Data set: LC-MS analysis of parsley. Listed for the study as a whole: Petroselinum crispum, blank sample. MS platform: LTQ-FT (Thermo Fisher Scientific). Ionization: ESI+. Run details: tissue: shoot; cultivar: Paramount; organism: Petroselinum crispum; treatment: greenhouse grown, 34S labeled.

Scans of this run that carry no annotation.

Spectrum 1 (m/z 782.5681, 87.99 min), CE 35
258.1488; 3%
393.9857; 2%
397.4011; 2%
444.6718; 3%
502.4471; 100%
503.3928; 21%
520.3721; 82%
521.5576; 11%
551.2813; 5%
573.0104; 3%
599.4465; 9%
600.6340; 6%
669.3373; 3%
721.6948; 3%

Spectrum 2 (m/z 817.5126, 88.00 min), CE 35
261.2553; 10%
313.3903; 31%
335.2244; 12%
353.3048; 6%
539.4365; 21%
561.3231; 6%
573.5269; 27%
590.7421; 6%
591.3714; 100%
639.2159; 5%
727.3255; 5%
745.5159; 6%
781.2993; 14%
799.3381; 56%

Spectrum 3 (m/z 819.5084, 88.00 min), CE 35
313.3076; 9%
314.3631; 9%
541.1219; 10%
542.3130; 6%
564.3171; 6%
574.5380; 20%
591.1226; 15%
592.3455; 58%
637.2133; 6%
648.4216; 5%
748.4391; 8%
761.4151; 100%
784.2578; 6%
802.4839; 43%

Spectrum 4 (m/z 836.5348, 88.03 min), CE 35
313.2335; 52%
314.3126; 37%
335.2706; 18%
336.3302; 17%
541.3850; 17%
542.3644; 19%
563.3690; 12%
573.5945; 12%
574.4999; 62%
591.6659; 13%
592.3706; 51%
802.4116; 31%
819.4951; 12%
820.3107; 100%

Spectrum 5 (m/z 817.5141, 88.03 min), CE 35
313.2135; 30%
317.1086; 6%
335.2499; 10%
353.1803; 5%
487.2153; 5%
539.3214; 22%
561.2271; 17%
573.4899; 36%
590.7415; 11%
591.4365; 100%
665.6569; 5%
745.4376; 10%
763.2880; 5%
799.4247; 59%

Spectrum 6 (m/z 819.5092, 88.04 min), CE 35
313.2774; 21%
314.2945; 5%
335.2561; 8%
336.2739; 6%
542.2064; 13%
563.2418; 7%
564.2045; 8%
574.4820; 30%
592.4236; 99%
637.2763; 11%
748.3991; 5%
761.3904; 100%
784.5009; 8%
802.3101; 59%

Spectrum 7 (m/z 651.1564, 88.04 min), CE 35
271.0545; 100%
403.2476; 3%
433.0697; 4%
475.1523; 2%
501.2092; 2%
519.1224; 60%
565.2034; 7%
607.3648; 1%
633.5065; 2%

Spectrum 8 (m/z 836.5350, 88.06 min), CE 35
261.3148; 10%
313.3050; 62%
335.2628; 35%
489.1429; 6%
541.3126; 27%
563.3299; 36%
573.4349; 95%
575.4735; 12%
591.2513; 88%
747.2938; 6%
765.4544; 8%
783.5323; 15%
801.4922; 52%
819.1760; 100%

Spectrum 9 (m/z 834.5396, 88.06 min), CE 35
243.2846; 6%
335.3365; 30%
465.3666; 5%
496.5482; 17%
539.3378; 39%
561.3735; 27%
573.5090; 100%
590.6795; 7%
591.3779; 85%
745.3940; 7%
781.5423; 16%
799.3452; 42%
816.5528; 14%
817.3606; 97%

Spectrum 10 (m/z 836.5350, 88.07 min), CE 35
313.3039; 64%
314.2445; 41%
335.3162; 23%
542.3804; 20%
563.4771; 24%
564.3950; 29%
573.5665; 24%
574.5958; 100%
591.7123; 43%
592.4771; 51%
784.4808; 26%
802.3657; 68%
819.8455; 45%
820.4612; 98%

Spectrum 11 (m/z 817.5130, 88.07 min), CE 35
261.1834; 11%
335.2777; 23%
433.0659; 6%
539.2830; 36%
561.2792; 12%
573.4532; 24%
591.2989; 100%
615.6364; 11%
663.2480; 6%
681.6314; 7%
745.2461; 9%
763.2265; 16%
781.4647; 18%
799.3775; 64%

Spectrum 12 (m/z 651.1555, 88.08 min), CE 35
271.1395; 100%
313.1586; 3%
345.2053; 1%
367.2177; 1%
403.1588; 2%
433.0880; 5%
475.1823; 5%
501.3957; 3%
519.1794; 66%
565.0956; 6%
607.2106; 1%
632.6627; 1%
633.4537; 2%

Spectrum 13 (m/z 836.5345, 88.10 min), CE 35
313.3709; 58%
317.2583; 8%
335.2929; 32%
541.3188; 46%
563.2973; 26%
572.9641; 10%
573.5675; 75%
575.5313; 9%
591.3923; 69%
747.2841; 10%
765.4097; 7%
783.3386; 13%
801.4039; 38%
819.1968; 100%

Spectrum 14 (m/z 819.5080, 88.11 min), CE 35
261.2633; 9%
313.3087; 30%
353.3371; 5%
435.3617; 5%
541.3043; 31%
563.2368; 21%
573.4708; 38%
590.6288; 10%
591.4472; 100%
593.4539; 5%
747.4392; 16%
765.3018; 12%
783.4882; 21%
801.3916; 67%

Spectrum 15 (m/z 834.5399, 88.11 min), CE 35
313.3081; 55%
335.2618; 49%
465.2974; 9%
496.4325; 9%
539.2172; 34%
561.2558; 42%
573.4443; 94%
591.2419; 83%
592.1044; 6%
763.4861; 7%
781.4473; 12%
799.4692; 36%
816.4789; 12%
817.4348; 100%

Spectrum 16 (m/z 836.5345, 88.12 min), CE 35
313.2073; 59%
314.3485; 29%
335.2733; 25%
541.2635; 19%
542.1542; 34%
563.5809; 22%
573.4830; 30%
574.5154; 99%
591.4238; 17%
592.2990; 97%
784.2202; 18%
802.3994; 62%
819.5989; 25%
820.3478; 100%

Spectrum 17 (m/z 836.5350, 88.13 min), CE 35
261.2734; 8%
313.3042; 58%
335.3231; 37%
541.2450; 40%
563.1785; 25%
573.3705; 73%
575.6335; 10%
591.3414; 73%
747.3544; 10%
783.4911; 11%
800.8162; 10%
801.5110; 31%
818.5129; 10%
819.1833; 100%

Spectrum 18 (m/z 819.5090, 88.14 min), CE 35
261.2524; 10%
313.2342; 31%
317.2492; 7%
335.2545; 18%
541.3469; 20%
563.3433; 17%
573.4196; 23%
575.4711; 4%
591.3112; 100%
593.4416; 6%
747.4210; 11%
765.3721; 10%
783.4871; 12%
801.4424; 42%

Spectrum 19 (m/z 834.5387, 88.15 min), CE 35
243.1819; 6%
261.2486; 6%
313.3560; 42%
317.3915; 7%
335.3118; 43%
539.3304; 39%
561.3864; 26%
573.5040; 79%
591.3224; 79%
745.3569; 12%
763.4161; 8%
781.5608; 13%
799.3795; 32%
817.3152; 100%

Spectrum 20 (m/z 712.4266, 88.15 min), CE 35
241.0561; 3%
264.8779; 2%
281.3264; 2%
283.1249; 11%
307.2189; 10%
515.3844; 100%
531.8356; 6%
532.9684; 8%
557.5430; 2%
599.5224; 26%
600.7078; 17%
648.7081; 3%
694.7156; 5%
695.5449; 4%

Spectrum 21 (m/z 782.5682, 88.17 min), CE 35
319.2102; 13%
387.4318; 30%
492.2057; 12%
502.3906; 29%
503.5051; 19%
504.4427; 15%
520.5377; 17%
521.3566; 39%
522.3247; 27%
563.7763; 9%
575.4570; 9%
622.4686; 54%
643.3928; 100%
709.0660; 9%

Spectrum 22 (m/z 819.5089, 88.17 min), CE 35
261.2326; 17%
313.2556; 22%
317.3627; 7%
335.3285; 11%
453.0858; 6%
541.2897; 23%
563.2169; 17%
573.4892; 41%
591.3644; 100%
592.5721; 5%
747.3793; 13%
765.3984; 8%
783.5088; 20%
801.4533; 48%

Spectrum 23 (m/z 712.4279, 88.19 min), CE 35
283.2525; 15%
307.2057; 9%
377.3518; 2%
378.3116; 3%
390.4276; 6%
503.4929; 3%
504.3522; 4%
515.2877; 100%
532.8516; 17%
599.4622; 46%
600.6666; 26%
661.0578; 3%
693.4517; 5%
694.4702; 9%

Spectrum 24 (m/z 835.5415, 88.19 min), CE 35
261.2990; 15%
314.2345; 40%
335.3924; 19%
336.1772; 16%
540.4011; 33%
561.7531; 16%
573.6572; 18%
574.4346; 67%
591.3128; 17%
592.4142; 85%
746.3919; 26%
782.4899; 18%
800.4762; 65%
818.3116; 100%

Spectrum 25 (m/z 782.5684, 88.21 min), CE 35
387.3300; 43%
502.3249; 18%
503.6103; 39%
504.4882; 17%
520.4691; 54%
521.3463; 39%
522.4586; 31%
546.5447; 13%
604.3757; 17%
622.4831; 37%
629.9705; 16%
643.3580; 100%
643.9872; 16%
735.2829; 17%

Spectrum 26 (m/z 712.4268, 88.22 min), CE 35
283.1367; 11%
329.1002; 2%
339.3855; 2%
383.2347; 1%
410.4130; 2%
497.7268; 2%
515.2966; 100%
532.0845; 2%
532.9026; 10%
577.4042; 4%
599.5365; 41%
600.6408; 25%
693.9709; 7%
694.6471; 3%

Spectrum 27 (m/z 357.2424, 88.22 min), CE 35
175.1078; 7%
191.1016; 31%
205.1723; 27%
207.1761; 9%
259.1654; 36%
269.1151; 7%
273.1482; 12%
283.1160; 14%
287.1985; 7%
296.7919; 7%
300.9563; 9%
325.3754; 13%
338.4133; 63%
339.4016; 100%

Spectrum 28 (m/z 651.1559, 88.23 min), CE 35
271.1136; 100%
300.6887; 1%
403.2318; 2%
433.0591; 6%
475.0616; 2%
477.3943; 1%
500.9066; 2%
518.6269; 8%
519.2370; 57%
561.1351; 1%
565.0837; 5%
633.0008; 4%
633.7891; 1%

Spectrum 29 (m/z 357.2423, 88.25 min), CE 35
149.0540; 15%
150.9373; 14%
191.1412; 68%
205.2324; 12%
207.0853; 12%
239.0764; 16%
241.1698; 27%
257.2919; 38%
259.1894; 67%
269.0635; 12%
273.1862; 28%
282.9374; 10%
301.2555; 17%
339.2772; 100%

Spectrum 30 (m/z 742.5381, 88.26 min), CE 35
283.1936; 28%
298.1837; 22%
378.6758; 14%
386.2129; 15%
464.4981; 25%
480.6998; 15%
515.4800; 16%
563.4555; 16%
581.0385; 15%
601.3574; 100%
643.3210; 14%
708.6910; 25%
724.5673; 23%
725.6756; 19%

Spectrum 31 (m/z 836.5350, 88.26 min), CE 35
313.3620; 76%
314.3197; 13%
337.3286; 39%
467.1690; 16%
541.3310; 60%
565.2761; 37%
573.5723; 16%
574.3698; 13%
575.5175; 100%
593.2198; 33%
785.3058; 14%
803.4540; 46%
820.6100; 55%
821.4260; 55%

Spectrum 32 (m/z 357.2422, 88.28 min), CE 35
151.0136; 16%
161.1836; 7%
177.0653; 10%
191.0096; 64%
203.1863; 8%
205.0674; 13%
221.1313; 15%
241.1754; 23%
257.2693; 50%
259.1921; 86%
273.1556; 17%
283.1484; 12%
301.1208; 9%
339.3140; 100%

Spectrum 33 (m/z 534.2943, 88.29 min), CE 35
165.0448; 18%
177.0152; 22%
208.9783; 31%
220.9354; 22%
237.0392; 70%
265.0596; 26%
280.8164; 42%
324.8925; 15%
368.9622; 13%
424.7764; 27%
426.1541; 19%
426.9817; 100%
498.7972; 16%
516.5058; 19%

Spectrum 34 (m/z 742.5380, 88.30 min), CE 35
430.4805; 18%
445.0170; 23%
493.0616; 22%
502.3566; 25%
523.2919; 23%
534.4274; 21%
584.7861; 17%
601.6036; 100%
608.4670; 28%
622.4496; 22%
633.4310; 19%
654.4093; 33%
724.3271; 41%
725.0781; 33%

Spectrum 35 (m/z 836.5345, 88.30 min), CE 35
313.2453; 58%
337.4199; 47%
541.2761; 47%
542.3069; 23%
564.7410; 17%
565.4592; 35%
573.7155; 12%
574.6810; 17%
575.4498; 100%
591.2674; 20%
593.2824; 25%
785.2393; 17%
803.3931; 54%
821.1148; 83%

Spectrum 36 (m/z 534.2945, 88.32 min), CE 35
165.0156; 23%
208.9313; 22%
221.0100; 18%
237.1132; 49%
252.9435; 10%
264.9958; 20%
281.0048; 30%
308.9472; 18%
325.0585; 12%
408.6942; 10%
424.7701; 20%
426.3588; 17%
426.9978; 100%
516.4481; 15%

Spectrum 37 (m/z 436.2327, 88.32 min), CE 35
171.1991; 5%
184.1601; 4%
227.2453; 6%
288.3154; 4%
322.1700; 6%
342.8640; 6%
347.2767; 4%
386.7704; 5%
390.3890; 9%
400.0938; 7%
401.3385; 25%
417.3047; 9%
418.2483; 43%
419.0200; 100%

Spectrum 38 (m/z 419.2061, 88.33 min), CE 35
150.9555; 41%
169.0829; 23%
231.1174; 18%
257.1869; 10%
307.1070; 10%
317.2488; 15%
329.2457; 12%
335.2970; 46%
345.2665; 20%
356.2759; 16%
361.3372; 17%
373.1330; 13%
391.0752; 10%
401.3654; 100%

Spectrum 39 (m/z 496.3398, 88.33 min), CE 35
184.0875; 33%
405.3793; 1%
419.2914; 7%
478.3727; 100%

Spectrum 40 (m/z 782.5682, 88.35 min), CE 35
443.2805; 5%
446.3869; 6%
502.4346; 100%
520.4540; 84%
661.6912; 5%
722.9919; 17%
724.4296; 9%
763.5364; 15%

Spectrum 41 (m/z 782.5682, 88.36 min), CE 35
335.3659; 2%
357.2662; 5%
502.5157; 89%
503.3276; 48%
520.3798; 100%
521.3740; 35%
537.3884; 4%
561.2385; 2%
581.8634; 3%
599.5572; 11%
621.3464; 4%
655.4954; 6%
747.3458; 10%
753.1525; 3%

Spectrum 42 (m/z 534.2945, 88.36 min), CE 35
165.0163; 12%
207.1833; 9%
208.9644; 21%
220.9144; 18%
237.0783; 64%
252.9300; 12%
264.9740; 10%
280.9365; 27%
308.9854; 23%
324.7989; 11%
424.2871; 12%
425.2017; 12%
426.9345; 100%
516.5411; 14%

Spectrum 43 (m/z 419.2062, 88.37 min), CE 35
147.1249; 17%
151.0722; 38%
230.9692; 40%
255.1098; 29%
259.2611; 18%
287.0408; 22%
319.2424; 18%
331.1880; 21%
335.1832; 100%
345.0904; 19%
356.3461; 19%
377.0549; 17%
387.3043; 25%
401.3425; 68%

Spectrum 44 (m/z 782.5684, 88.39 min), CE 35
460.2590; 8%
471.7546; 3%
501.4947; 5%
502.3991; 100%
520.3990; 57%
567.4485; 4%
599.5176; 14%
610.7064; 4%
670.8046; 3%
722.5375; 6%

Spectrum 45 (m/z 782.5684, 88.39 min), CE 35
287.0107; 3%
325.0487; 3%
376.2388; 3%
413.4894; 3%
417.0635; 4%
443.3956; 8%
457.3646; 2%
502.4969; 100%
503.3442; 27%
520.4626; 87%
521.3897; 19%
599.4993; 30%
601.2426; 2%
764.2465; 2%

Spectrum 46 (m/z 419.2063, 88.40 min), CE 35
151.0325; 60%
188.9131; 16%
194.9478; 12%
207.1860; 15%
231.0557; 94%
271.0819; 11%
304.9688; 11%
315.2139; 13%
317.0427; 46%
321.3104; 13%
335.2083; 100%
375.0710; 11%
401.2673; 64%
409.9151; 11%

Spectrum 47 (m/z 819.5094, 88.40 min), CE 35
313.3156; 19%
314.3439; 12%
335.1813; 9%
541.2147; 12%
564.4352; 16%
574.5536; 28%
591.7883; 20%
592.4031; 39%
637.2247; 9%
748.5240; 12%
761.3802; 100%
766.3839; 11%
784.3857; 11%
802.3491; 46%

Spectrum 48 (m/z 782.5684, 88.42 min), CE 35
282.3027; 3%
446.1822; 4%
502.4019; 100%
520.2426; 63%
549.5765; 4%
599.5556; 6%
609.7223; 8%
618.3757; 9%
630.4695; 3%
661.5278; 11%
683.4845; 3%
693.5338; 9%
722.3307; 6%
738.4568; 11%

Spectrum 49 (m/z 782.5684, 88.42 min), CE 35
453.5028; 8%
502.4077; 100%
503.4196; 16%
520.2338; 75%
521.0110; 4%
521.7358; 14%
572.4913; 7%
584.5704; 4%
599.8096; 11%
671.3893; 4%
723.5278; 6%
765.4822; 2%

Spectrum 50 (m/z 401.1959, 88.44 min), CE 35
141.0437; 41%
155.1144; 52%
169.0098; 53%
197.0637; 34%
211.0876; 34%
243.2160; 37%
283.2263; 42%
303.1544; 45%
313.2975; 83%
317.1921; 67%
331.2101; 36%
339.1897; 53%
355.2763; 50%
383.2205; 100%

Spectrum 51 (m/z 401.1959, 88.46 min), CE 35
141.0670; 37%
155.0751; 45%
168.9901; 44%
211.0876; 35%
215.1078; 33%
225.1288; 32%
229.0905; 35%
243.1614; 35%
303.1584; 31%
313.2890; 72%
317.2400; 55%
339.2177; 42%
355.2332; 37%
383.0517; 100%

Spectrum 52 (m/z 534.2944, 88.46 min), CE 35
164.9022; 14%
207.7690; 16%
209.0068; 34%
220.9199; 15%
236.9947; 34%
238.1154; 50%
264.9792; 23%
280.7238; 15%
282.0110; 27%
308.9264; 18%
325.9486; 15%
427.0074; 55%
428.0030; 100%
517.5487; 26%

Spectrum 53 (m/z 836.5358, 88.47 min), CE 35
313.3299; 33%
314.3206; 27%
335.3747; 24%
541.2849; 14%
542.3743; 27%
563.5236; 19%
564.4276; 10%
573.6906; 23%
574.5192; 74%
591.6353; 25%
592.4318; 53%
784.5082; 16%
802.4814; 51%
820.3708; 100%

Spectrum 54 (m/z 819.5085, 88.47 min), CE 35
261.1862; 6%
313.2577; 10%
314.2052; 6%
541.3480; 7%
542.4002; 11%
564.2862; 6%
574.6254; 24%
592.3349; 60%
593.1146; 7%
637.1336; 6%
748.2886; 12%
761.3461; 100%
784.4508; 6%
802.3139; 43%

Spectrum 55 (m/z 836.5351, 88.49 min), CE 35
261.2368; 11%
313.2838; 59%
317.3403; 7%
335.3507; 32%
467.2448; 8%
541.3467; 36%
563.2681; 43%
573.4510; 100%
591.3096; 85%
747.2453; 11%
783.4264; 12%
801.5663; 45%
818.5906; 21%
819.3638; 100%

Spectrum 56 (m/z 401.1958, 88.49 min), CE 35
141.0252; 44%
155.1273; 69%
169.1253; 47%
211.1664; 45%
225.2092; 38%
229.1784; 40%
243.2037; 56%
283.2141; 41%
313.1940; 87%
317.1343; 75%
331.2123; 45%
339.3191; 51%
355.3001; 51%
383.2745; 100%

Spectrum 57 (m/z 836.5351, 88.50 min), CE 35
313.2973; 46%
314.3391; 26%
335.2257; 15%
336.4056; 32%
541.2458; 12%
542.3361; 25%
563.3036; 9%
564.3170; 22%
573.4115; 17%
574.4850; 100%
592.2252; 80%
784.5264; 10%
802.5197; 51%
820.1843; 86%

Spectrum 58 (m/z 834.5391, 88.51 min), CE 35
261.2776; 18%
313.3267; 48%
335.2596; 37%
353.3625; 5%
465.2576; 8%
539.1545; 42%
561.3383; 22%
573.5127; 83%
591.2681; 73%
608.1927; 7%
745.5350; 6%
781.5622; 9%
799.4086; 38%
817.2172; 100%

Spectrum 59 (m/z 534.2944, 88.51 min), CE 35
164.9846; 18%
206.9668; 13%
208.9286; 23%
210.0042; 16%
237.1568; 30%
238.1661; 43%
282.0746; 20%
309.9599; 22%
325.9368; 15%
425.4552; 14%
426.3829; 38%
427.6874; 100%
428.3486; 32%
499.4842; 22%

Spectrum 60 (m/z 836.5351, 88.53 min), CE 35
313.3291; 61%
335.3691; 44%
467.2347; 7%
539.3703; 7%
541.2326; 33%
563.1888; 34%
573.5176; 82%
575.4389; 9%
591.2756; 76%
747.2559; 10%
765.3841; 9%
783.3732; 20%
801.3444; 43%
819.2082; 100%

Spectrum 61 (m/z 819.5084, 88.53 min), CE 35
261.2371; 14%
313.3276; 31%
335.3120; 16%
353.3771; 5%
467.2379; 4%
541.3569; 21%
563.3234; 22%
573.5319; 38%
591.3565; 100%
592.9570; 7%
747.4718; 17%
765.4919; 11%
783.2410; 7%
801.3494; 63%

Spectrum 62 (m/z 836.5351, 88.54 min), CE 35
313.2763; 34%
314.3314; 24%
335.2932; 15%
336.2993; 12%
541.2342; 12%
542.3741; 18%
563.3416; 14%
564.3726; 18%
573.5884; 14%
574.4759; 56%
592.3641; 54%
784.4794; 16%
802.4084; 21%
820.2272; 100%

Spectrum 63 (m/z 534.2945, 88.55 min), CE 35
165.0210; 19%
177.0049; 12%
208.8941; 20%
210.0700; 12%
237.0344; 39%
238.0321; 53%
266.0586; 12%
280.9422; 22%
281.9379; 30%
309.9526; 14%
426.1851; 38%
426.9510; 36%
427.8201; 100%
517.4413; 13%

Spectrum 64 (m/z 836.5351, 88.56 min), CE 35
261.2865; 12%
313.2662; 66%
335.2732; 42%
541.2936; 33%
563.3881; 36%
573.4074; 85%
575.4518; 8%
591.2077; 85%
747.3647; 18%
765.5251; 8%
783.5214; 19%
801.3777; 53%
818.5547; 19%
819.2284; 100%

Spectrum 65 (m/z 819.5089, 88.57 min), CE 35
261.1943; 11%
313.3661; 29%
317.2949; 7%
335.3859; 16%
541.2177; 23%
563.2653; 18%
573.4758; 35%
591.2370; 100%
592.4601; 5%
747.1232; 7%
747.7352; 7%
765.4659; 9%
783.5403; 16%
801.4423; 55%

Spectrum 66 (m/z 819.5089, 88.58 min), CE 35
261.0671; 8%
335.2994; 6%
541.2983; 12%
542.2822; 11%
564.2000; 13%
573.4564; 12%
574.6077; 33%
591.3047; 14%
592.3655; 74%
761.4409; 100%
765.9724; 8%
766.5748; 7%
784.3342; 8%
802.4843; 36%

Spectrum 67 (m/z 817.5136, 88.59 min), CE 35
261.2997; 15%
313.3575; 26%
335.1381; 7%
468.9680; 5%
539.3788; 21%
561.3045; 18%
573.4515; 22%
579.3433; 4%
591.3481; 100%
603.4577; 7%
745.4120; 9%
763.4043; 7%
781.6305; 13%
799.5174; 42%

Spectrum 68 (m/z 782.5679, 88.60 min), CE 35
319.3297; 17%
387.2932; 26%
392.6661; 9%
502.4439; 38%
503.3320; 33%
504.4028; 24%
520.5284; 26%
521.4440; 62%
522.6724; 20%
552.8488; 9%
643.3928; 100%
703.5574; 8%
748.3564; 10%
752.4128; 11%

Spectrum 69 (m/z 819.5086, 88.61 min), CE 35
261.1589; 15%
353.3144; 4%
467.0635; 4%
541.2213; 24%
563.2349; 21%
573.4948; 31%
591.3372; 100%
592.6216; 5%
593.4487; 5%
681.4441; 4%
747.4658; 10%
765.3596; 11%
783.4227; 13%
801.4658; 73%

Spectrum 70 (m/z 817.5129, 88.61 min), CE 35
261.1426; 9%
335.4082; 11%
465.2252; 4%
491.3473; 7%
539.2368; 16%
561.2443; 14%
567.2884; 8%
573.4747; 41%
591.4526; 100%
745.3901; 15%
763.5270; 7%
781.3526; 13%
796.6158; 4%
799.3212; 39%

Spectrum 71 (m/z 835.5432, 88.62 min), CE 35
313.3438; 45%
314.3336; 15%
335.2166; 41%
336.3488; 26%
539.3109; 25%
540.3454; 23%
562.1833; 17%
573.5665; 20%
574.5276; 76%
591.2502; 8%
592.3043; 100%
782.4070; 19%
800.3658; 62%
818.2238; 96%

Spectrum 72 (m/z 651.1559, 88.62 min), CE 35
271.1490; 100%
313.0829; 1%
403.1091; 3%
433.1705; 6%
475.2313; 4%
501.2597; 1%
519.0532; 59%
564.8602; 5%
607.2325; 2%
632.4650; 2%
633.3917; 3%

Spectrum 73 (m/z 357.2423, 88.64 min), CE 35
149.1218; 10%
174.9857; 10%
191.1697; 67%
218.9773; 8%
233.0052; 9%
241.2650; 13%
259.2078; 64%
273.1599; 24%
283.2488; 17%
301.3082; 11%
315.0914; 9%
321.3450; 8%
325.1532; 16%
339.2831; 100%

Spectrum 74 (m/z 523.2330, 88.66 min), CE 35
177.1859; 10%
184.0544; 100%
271.1595; 12%
286.2341; 9%
311.1980; 47%
338.3618; 11%
447.3328; 12%
455.2908; 9%
463.3389; 22%
465.0136; 9%
479.3552; 20%
504.5468; 49%
505.4573; 63%
508.3451; 11%

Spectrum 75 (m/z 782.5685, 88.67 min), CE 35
319.1519; 23%
387.2159; 45%
502.8978; 100%
503.6752; 94%
504.6684; 30%
520.4607; 33%
521.4693; 45%
522.3822; 57%
581.2817; 18%
601.0659; 19%
622.5670; 70%
643.6014; 76%
686.4366; 20%
725.5328; 19%

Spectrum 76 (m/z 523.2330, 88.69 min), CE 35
176.9833; 17%
184.0975; 42%
195.1415; 11%
297.1834; 9%
298.2764; 15%
307.2160; 16%
313.2189; 10%
329.2252; 9%
353.0056; 11%
367.2783; 10%
419.1581; 11%
463.4140; 16%
503.3203; 9%
505.2166; 100%

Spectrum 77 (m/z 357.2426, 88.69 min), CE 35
150.9153; 15%
159.0339; 8%
190.9357; 61%
205.0446; 12%
241.1555; 14%
257.1932; 39%
259.1105; 70%
268.9997; 9%
273.2629; 33%
283.2248; 19%
301.2957; 8%
321.3602; 11%
325.3906; 10%
339.2698; 100%

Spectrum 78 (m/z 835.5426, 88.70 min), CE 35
261.1702; 9%
335.3516; 25%
336.2239; 14%
489.2995; 9%
539.3960; 15%
540.2823; 12%
562.2701; 39%
573.3153; 14%
574.5172; 87%
591.8544; 27%
592.5225; 45%
764.3757; 9%
800.3736; 59%
818.1707; 100%

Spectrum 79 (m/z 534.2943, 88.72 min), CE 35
164.8697; 28%
208.8591; 37%
221.0349; 32%
237.1180; 93%
265.1068; 15%
280.9095; 53%
282.3023; 18%
296.6903; 34%
308.9194; 22%
368.9147; 16%
424.9150; 15%
426.1391; 19%
426.9439; 100%
516.3583; 35%

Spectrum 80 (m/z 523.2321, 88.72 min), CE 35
177.0505; 12%
184.1129; 100%
311.0837; 10%
313.2130; 20%
337.4107; 18%
356.2339; 13%
359.1664; 12%
373.1210; 12%
389.3641; 16%
435.2944; 12%
463.2548; 25%
479.2474; 10%
504.3884; 75%
505.4528; 80%

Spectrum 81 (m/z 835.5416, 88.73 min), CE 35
314.3631; 30%
335.3694; 25%
336.3722; 24%
539.1675; 22%
561.3293; 14%
562.3083; 16%
573.4463; 20%
574.5090; 76%
591.2443; 45%
592.3954; 80%
764.4993; 14%
782.5153; 42%
800.4302; 45%
818.4011; 100%

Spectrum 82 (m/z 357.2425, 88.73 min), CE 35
151.0431; 50%
192.1476; 26%
207.0724; 31%
225.1000; 25%
241.2573; 36%
257.1575; 40%
259.1491; 100%
269.1425; 27%
275.2864; 21%
283.3057; 27%
301.3300; 35%
321.3470; 39%
324.8008; 29%
329.4007; 22%

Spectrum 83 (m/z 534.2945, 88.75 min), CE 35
164.9525; 10%
208.9123; 31%
237.1085; 57%
265.1502; 20%
281.0617; 21%
297.1213; 11%
308.9966; 8%
350.8661; 12%
424.7784; 16%
426.8790; 100%
430.3309; 8%
498.5617; 12%
515.6517; 9%
516.4174; 23%

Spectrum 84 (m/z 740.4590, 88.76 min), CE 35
324.3314; 22%
366.1409; 18%
448.8165; 19%
452.4194; 28%
543.2372; 29%
546.8934; 22%
578.6392; 24%
593.0772; 21%
599.6023; 100%
623.6064; 29%
650.6431; 25%
655.4697; 20%
680.2385; 29%
722.4447; 18%

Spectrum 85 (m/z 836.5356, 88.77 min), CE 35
313.2443; 92%
336.1559; 12%
337.3608; 47%
541.1783; 50%
542.1875; 31%
565.2592; 34%
575.0684; 25%
575.6833; 59%
592.3621; 11%
593.4664; 64%
785.4603; 14%
802.9598; 16%
803.5991; 17%
821.1446; 100%

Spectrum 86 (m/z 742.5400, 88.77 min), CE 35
287.1852; 16%
353.1797; 25%
397.2899; 15%
462.1760; 18%
471.3989; 28%
572.1960; 21%
575.7701; 21%
590.4844; 39%
601.5140; 100%
614.5507; 30%
643.2266; 15%
653.1658; 14%
668.6343; 17%
724.6717; 72%

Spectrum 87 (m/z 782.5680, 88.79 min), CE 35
319.1747; 2%
432.3268; 5%
502.3681; 100%
503.4374; 31%
520.2597; 74%
521.3423; 20%
599.4965; 10%
600.5325; 5%
621.4094; 6%
651.3848; 3%
653.3065; 3%
661.1688; 4%
715.7383; 4%
764.4428; 2%

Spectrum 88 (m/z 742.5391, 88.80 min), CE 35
366.1420; 25%
462.3805; 34%
464.7598; 83%
467.7065; 33%
507.2266; 50%
555.4755; 32%
562.1577; 25%
599.3981; 53%
601.4631; 100%
615.2308; 33%
679.9820; 29%
689.2137; 25%
697.6141; 26%
723.4177; 26%

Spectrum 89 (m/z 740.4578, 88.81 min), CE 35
313.1526; 24%
452.3857; 66%
482.1473; 46%
518.7145; 29%
531.1140; 30%
573.2817; 39%
576.1967; 46%
599.5364; 100%
620.1860; 29%
649.4442; 34%
682.5551; 24%
694.2834; 40%
704.1804; 52%
723.0077; 70%

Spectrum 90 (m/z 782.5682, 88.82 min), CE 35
502.4146; 100%
520.4189; 60%
599.5901; 3%
763.1874; 5%
764.4543; 4%

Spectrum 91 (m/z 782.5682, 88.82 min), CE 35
349.3161; 6%
447.1981; 6%
502.3988; 100%
503.4261; 50%
520.4477; 81%
521.4615; 21%
559.5859; 4%
597.0958; 4%
600.1890; 15%
600.9398; 11%
607.6373; 6%
621.4307; 5%
662.8920; 5%
749.3198; 7%
